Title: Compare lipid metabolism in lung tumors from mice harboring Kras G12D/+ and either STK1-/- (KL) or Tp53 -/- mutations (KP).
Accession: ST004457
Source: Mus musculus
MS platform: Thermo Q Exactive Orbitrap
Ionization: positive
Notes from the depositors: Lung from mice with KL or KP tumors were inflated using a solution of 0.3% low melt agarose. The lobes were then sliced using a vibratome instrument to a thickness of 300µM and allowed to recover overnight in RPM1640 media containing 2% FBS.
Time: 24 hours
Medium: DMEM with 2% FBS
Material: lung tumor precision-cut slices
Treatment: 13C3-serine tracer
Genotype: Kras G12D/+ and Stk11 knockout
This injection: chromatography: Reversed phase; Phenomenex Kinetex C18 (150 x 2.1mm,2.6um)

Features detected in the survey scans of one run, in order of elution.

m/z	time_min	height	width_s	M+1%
1415.978	10.66	9.3e5	4	81
759.457	10.66	9.2e5	6	44
1463.976	10.67	4.9e6	4	93
1420.984	10.67	1.5e6	4	79
880.554	10.67	6.9e5	2	61
723.681	10.67	6.3e5	25	58
1396.983	10.67	1.2e6	5	95
737.506	10.67	1.0e6	3	-
691.537	10.67	9.3e5	7	-
625.421	10.67	8.1e5	5	47
1560.054	10.67	5.9e5	6	-
1459.021	10.68	3.0e6	5	96
735.498	10.68	1.7e6	14	-
752.542	10.68	8.8e5	6	-
708.553	10.68	7.0e5	5	-
1654.039	10.68	6.3e5	2	-
800.542	10.68	6.3e5	7	-
1626.007	10.68	6.2e5	4	76
1604.025	10.69	6.6e6	4	78
780.549	10.69	2.3e6	6	46
1328.957	10.69	9.0e5	4	77
850.250	10.69	6.2e5	3	66
785.510	10.70	6.4e6	6	54
822.563	10.70	3.9e6	7	63
1621.052	10.70	1.4e6	4	90
821.531	10.71	6.9e6	6	50
1766.057	10.71	3.4e6	4	94
587.503	10.71	1.7e6	5	43
1783.084	10.71	1.3e6	4	72
928.811	10.71	8.7e5	26	-
778.522	10.71	8.4e5	6	-
810.584	10.71	7.2e5	6	-
611.503	10.71	6.7e5	9	-
733.520	10.71	6.2e5	6	-
759.515	10.71	6.1e5	5	-
664.490	10.72	6.7e6	5	39
905.513	10.72	3.2e6	6	61
1556.025	10.72	2.1e6	5	83
903.810	10.72	1.8e6	14	-
930.790	10.72	7.1e5	34	57
1431.838	10.72	7.1e5	7	71
802.595	10.72	6.7e5	23	75
1597.051	10.72	6.2e5	6	-
750.506	10.73	5.5e6	5	47
1580.025	10.73	2.4e6	5	86
555.292	10.73	2.0e6	6	27
798.535	10.73	1.3e6	3	-
776.542	10.73	9.0e5	6	57
755.521	10.74	4.8e6	4	59
779.521	10.74	4.5e6	4	36
1718.057	10.74	4.5e6	4	96
773.531	10.74	3.7e6	4	40
1742.057	10.74	3.3e6	5	113
734.495	10.74	3.2e6	9	-
857.514	10.74	1.5e6	5	-
800.579	10.74	1.3e6	12	-
1735.083	10.74	1.1e6	5	116
774.711	10.74	1.0e6	7	-
815.562	10.74	1.0e6	5	-
1759.083	10.74	9.8e5	4	96
889.578	10.74	8.0e5	5	-
902.807	10.74	7.6e5	6	-
569.218	10.74	7.6e5	5	-
1711.085	10.74	7.0e5	4	104
884.805	10.74	6.5e5	8	-
737.510	10.74	5.4e6	4	-
746.532	10.74	4.0e6	5	41
790.559	10.74	2.8e6	3	40
1694.057	10.74	2.8e6	4	82
602.511	10.74	2.2e6	10	18
583.507	10.74	1.4e6	5	35
843.537	10.74	1.3e6	5	54
732.516	10.74	1.3e6	5	-
712.644	10.74	1.1e6	25	-
1430.836	10.74	1.0e6	7	-
871.548	10.74	7.0e5	4	-
717.661	10.74	6.8e5	7	55
612.591	10.75	4.2e6	13	-
881.514	10.75	2.2e6	5	67
688.490	10.75	1.9e6	4	43
853.538	10.75	1.4e6	4	71
735.572	10.75	1.1e6	8	-
1184.769	10.75	9.8e5	5	77
1670.057	10.75	8.2e5	4	130
634.480	10.76	3.5e6	4	35
1516.008	10.76	3.3e6	10	106
888.574	10.76	1.6e6	5	-
706.537	10.76	1.0e6	29	50
893.571	10.76	8.7e5	4	-
537.487	10.77	4.8e6	5	42
817.497	10.77	3.9e6	5	57
770.532	10.77	3.1e6	4	41
1654.041	10.77	2.4e6	4	87
1678.041	10.77	1.5e6	3	100
1469.011	10.77	1.3e6	8	73
886.821	10.77	7.9e5	12	-
767.594	10.77	7.6e5	5	-
1590.025	10.78	7.0e6	4	78
1607.046	10.78	4.7e6	5	-
1647.066	10.78	1.0e6	5	91
1624.071	10.78	7.8e5	5	-
808.511	10.79	7.1e6	13	76
811.521	10.79	6.4e6	11	-
512.466	10.79	6.1e6	7	33
636.495	10.79	8.6e5	5	-
665.431	10.79	7.3e5	5	-
845.589	10.79	5.9e5	3	-
1630.041	10.80	4.1e6	4	74
1468.010	10.80	1.7e6	9	-
910.551	10.80	1.7e6	6	29
687.542	10.80	1.0e6	7	-
1559.052	10.81	5.7e6	6	84
1606.040	10.81	4.5e6	5	-
926.574	10.81	3.7e6	8	60
1608.052	10.81	3.4e6	7	62
1582.040	10.81	2.6e6	6	116
647.422	10.81	2.1e6	6	48
1564.008	10.81	1.6e6	8	112
1623.067	10.81	1.1e6	4	-
826.558	10.81	1.1e6	7	-
709.500	10.81	8.7e5	5	-
1625.078	10.81	7.0e5	7	-
1566.024	10.81	5.8e6	5	105
868.568	10.81	1.1e6	6	-
699.542	10.81	7.2e5	13	-
1555.020	10.82	9.8e5	7	-
844.568	10.82	7.8e5	7	-
809.543	10.82	7.5e5	8	65
751.527	10.82	7.5e5	5	-
791.551	10.83	2.5e6	6	24
806.564	10.83	1.9e6	10	-
708.553	10.83	1.5e6	6	44
711.495	10.83	1.1e6	6	-
836.599	10.83	7.4e5	7	-
792.516	10.83	6.9e5	5	-
827.561	10.83	6.1e5	8	-
1535.052	10.84	5.3e6	6	91
1449.015	10.84	2.6e6	6	68
1473.015	10.84	2.1e6	9	76
729.504	10.84	1.9e6	6	68
778.557	10.84	1.1e6	5	46
1610.062	10.84	1.1e6	6	-
1531.020	10.84	1.1e6	7	105
687.494	10.84	6.5e5	5	-
909.547	10.85	1.8e6	8	-
1650.085	10.85	9.1e5	8	-
1464.062	10.85	6.9e5	5	-
515.276	10.85	6.4e5	5	-
1632.055	10.86	4.6e6	7	96
793.498	10.86	2.8e6	8	51
1656.053	10.86	2.3e6	10	74
801.551	10.86	1.4e6	6	74
799.564	10.86	1.3e6	7	-
579.515	10.86	1.3e6	8	-
753.506	10.86	1.1e6	5	56
1680.054	10.86	1.1e6	8	80
807.568	10.86	1.0e6	7	-
830.565	10.86	7.4e5	4	-
705.515	10.86	7.1e5	8	-
1510.032	10.86	6.9e5	5	-
808.584	10.86	6.2e5	7	-
539.486	10.86	5.9e5	8	-
769.498	10.87	7.8e6	9	50
1540.006	10.87	1.5e6	7	108
785.473	10.87	1.1e6	6	52
1538.062	10.87	8.2e5	5	-
840.573	10.87	7.8e5	4	-
626.214	10.87	7.4e5	3	-
1507.022	10.87	6.7e5	6	-
905.583	10.88	1.3e6	8	-
1649.083	10.88	1.2e6	6	-
826.594	10.88	8.5e5	8	-
829.539	10.88	7.6e5	7	-
1651.090	10.88	6.3e5	6	-
538.482	10.88	2.1e6	6	-
1243.751	10.88	9.8e5	10	-
806.532	10.89	3.2e6	5	43
1354.974	10.89	3.1e6	4	85
510.487	10.89	2.7e6	5	48
1378.974	10.89	1.4e6	4	58
782.568	10.89	8.3e5	14	-
784.584	10.90	2.2e6	5	54
862.624	10.90	2.0e6	5	62
760.584	10.90	1.4e6	5	48
785.542	10.90	1.1e6	5	-
910.579	10.90	1.1e6	7	76
844.614	10.90	1.1e6	4	51
725.559	10.90	6.6e5	3	-
1534.034	10.90	6.5e5	11	-
760.511	10.91	5.2e6	15	57
690.506	10.91	4.5e6	12	44
782.531	10.91	4.1e6	4	50
800.521	10.91	4.1e6	5	54
787.521	10.91	3.6e6	13	-
900.801	10.91	2.3e6	8	51
613.595	10.91	1.9e6	8	22
1209.745	10.91	1.4e6	6	70
888.558	10.91	1.1e6	7	67
907.530	10.91	1.1e6	6	53
768.517	10.91	7.0e5	5	-
